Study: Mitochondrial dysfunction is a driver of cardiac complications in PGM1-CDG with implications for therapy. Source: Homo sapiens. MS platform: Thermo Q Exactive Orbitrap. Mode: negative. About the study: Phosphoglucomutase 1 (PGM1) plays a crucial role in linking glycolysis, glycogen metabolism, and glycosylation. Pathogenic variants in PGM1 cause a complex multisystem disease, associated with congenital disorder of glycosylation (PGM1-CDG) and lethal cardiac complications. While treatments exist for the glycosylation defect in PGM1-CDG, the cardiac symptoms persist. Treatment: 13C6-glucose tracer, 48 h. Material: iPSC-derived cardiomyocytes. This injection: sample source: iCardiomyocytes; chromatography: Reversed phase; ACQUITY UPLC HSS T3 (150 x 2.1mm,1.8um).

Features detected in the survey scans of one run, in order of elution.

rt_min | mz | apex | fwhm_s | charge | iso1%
1.04 | 560.987 | 7.4e5 | 19 | 1 | 31
1.04 | 992.990 | 7.1e5 | 8 | 1 | 42
1.04 | 367.029 | 6.9e5 | 24 | - | -
1.04 | 860.935 | 6.9e5 | 7 | 1 | 23
1.04 | 1008.963 | 6.8e5 | 7 | - | -
1.04 | 709.018 | 6.8e5 | 20 | 1 | 33
1.04 | 568.966 | 6.7e5 | 10 | - | -
1.04 | 404.958 | 6.1e5 | 28 | - | -
1.04 | 642.990 | 5.3e5 | 21 | 1 | 33
1.04 | 396.979 | 5.2e5 | 6 | - | -
1.04 | 791.020 | 4.9e5 | 7 | 1 | 39
1.04 | 879.042 | 4.9e5 | 8 | - | -
1.04 | 869.988 | 4.8e5 | 5 | - | -
1.05 | 680.958 | 2.9e6 | 8 | 1 | 18
1.05 | 299.002 | 1.4e6 | 24 | 1 | 15
1.05 | 569.004 | 8.8e5 | 8 | - | -
1.05 | 724.992 | 5.8e5 | 20 | 1 | 28
1.05 | 239.997 | 4.9e5 | 27 | - | -
1.05 | 762.959 | 2.1e6 | 7 | 1 | 22
1.05 | 895.015 | 1.5e6 | 8 | - | -
1.05 | 552.991 | 8.7e5 | 11 | - | -
1.05 | 696.931 | 7.8e5 | 7 | 1 | 19
1.05 | 778.933 | 6.5e5 | 7 | 1 | 24
1.05 | 806.994 | 4.8e5 | 16 | 1 | 33
1.06 | 500.978 | 9.6e6 | 9 | 1 | 13
1.06 | 418.974 | 9.6e6 | 10 | 1 | 11
1.06 | 582.981 | 9.5e6 | 9 | 1 | 16
1.06 | 649.010 | 8.0e6 | 9 | 1 | 18
1.06 | 664.984 | 7.0e6 | 9 | 1 | 16
1.06 | 336.970 | 5.8e6 | 13 | 1 | 8
1.06 | 746.986 | 4.2e6 | 9 | 1 | 20
1.06 | 434.948 | 1.5e6 | 10 | 1 | 13
1.06 | 145.098 | 7.2e5 | 14 | - | -
1.06 | 814.017 | 7.0e5 | 9 | - | -
1.06 | 942.936 | 6.6e5 | 8 | 1 | 27
1.06 | 254.968 | 6.5e5 | 28 | - | -
1.06 | 600.953 | 5.8e5 | 9 | - | -
1.06 | 650.968 | 4.9e5 | 10 | - | -
1.06 | 830.986 | 4.7e5 | 9 | - | -
1.07 | 212.075 | 1.5e7 | 6 | - | -
1.07 | 238.994 | 7.2e6 | 28 | - | -
1.07 | 568.011 | 2.0e6 | 9 | 1 | 10
1.07 | 470.033 | 2.0e6 | 10 | 1 | 21
1.07 | 844.961 | 1.9e6 | 7 | 1 | 24
1.07 | 926.962 | 1.4e6 | 7 | - | -
1.07 | 977.016 | 6.8e5 | 8 | 1 | 32
1.07 | 911.991 | 6.2e5 | 7 | 1 | 49
1.07 | 352.944 | 5.4e5 | 15 | - | -
1.07 | 614.929 | 5.2e5 | 8 | - | -
1.08 | 173.105 | 4.6e6 | 13 | 1 | 7
1.08 | 255.107 | 2.4e6 | 13 | 1 | 9
1.08 | 240.992 | 5.6e5 | 26 | - | -
1.08 | 435.088 | 5.2e5 | 9 | - | -
1.08 | 353.084 | 4.8e5 | 10 | - | -
1.10 | 131.083 | 1.2e6 | 13 | - | -
1.10 | 337.110 | 9.0e5 | 12 | 1 | 14
1.10 | 419.114 | 7.7e5 | 12 | - | -
1.10 | 501.117 | 5.2e5 | 10 | - | -
1.10 | 599.095 | 5.1e5 | 10 | - | -
1.13 | 299.006 | 1.3e6 | 21 | 1 | 8
1.14 | 236.065 | 8.2e5 | 7 | - | -
1.15 | 212.075 | 1.3e7 | 3 | - | -
1.16 | 217.003 | 3.3e6 | 21 | 1 | 7
1.19 | 187.010 | 6.4e5 | 13 | - | -
1.22 | 415.954 | 1.1e6 | 21 | - | -
1.23 | 142.975 | 8.7e5 | 31 | - | -
1.30 | 212.075 | 1.5e7 | 10 | - | -
1.34 | 142.020 | 7.0e6 | 8 | - | -
1.39 | 480.986 | 5.9e5 | 20 | - | -
1.40 | 399.980 | 1.7e6 | 20 | 1 | 10
1.40 | 333.950 | 5.6e5 | 21 | - | -
1.40 | 318.974 | 5.2e5 | 20 | - | -
1.41 | 317.976 | 3.1e6 | 20 | - | -
1.41 | 316.978 | 1.3e6 | 20 | - | -
1.41 | 398.982 | 7.6e5 | 20 | - | -
1.42 | 232.975 | 1.0e6 | 20 | - | -
1.44 | 158.939 | 7.2e5 | 9 | - | -
1.45 | 131.046 | 9.7e6 | 2 | - | -
1.45 | 145.062 | 7.5e6 | 2 | - | -
1.45 | 74.025 | 1.3e6 | 2 | - | -
1.45 | 220.119 | 1.2e6 | 3 | - | -
1.45 | 321.080 | 9.5e5 | 3 | - | -
1.45 | 320.033 | 7.3e5 | 3 | - | -
1.45 | 377.055 | 4.9e5 | 3 | - | -
1.46 | 244.094 | 1.8e6 | 2 | - | -
1.46 | 295.052 | 1.6e6 | 3 | - | -
1.46 | 238.031 | 1.1e6 | 3 | - | -
1.46 | 309.068 | 9.9e5 | 3 | - | -
1.46 | 311.026 | 4.8e5 | 3 | - | -
1.47 | 213.049 | 7.3e6 | 3 | 1 | 7
1.47 | 156.028 | 6.2e6 | 3 | 1 | 5
1.47 | 260.108 | 6.0e6 | 2 | 1 | 6
1.47 | 256.095 | 3.9e6 | 2 | 1 | 10
1.47 | 225.062 | 3.0e6 | 3 | 1 | 7
1.47 | 173.054 | 2.0e6 | 7 | - | -
1.47 | 158.035 | 1.9e6 | 3 | 1 | 7
1.47 | 184.073 | 1.8e6 | 3 | - | -
1.47 | 161.046 | 1.6e6 | 3 | - | -
1.47 | 231.082 | 1.6e6 | 3 | - | -
1.47 | 186.039 | 1.3e6 | 3 | - | -
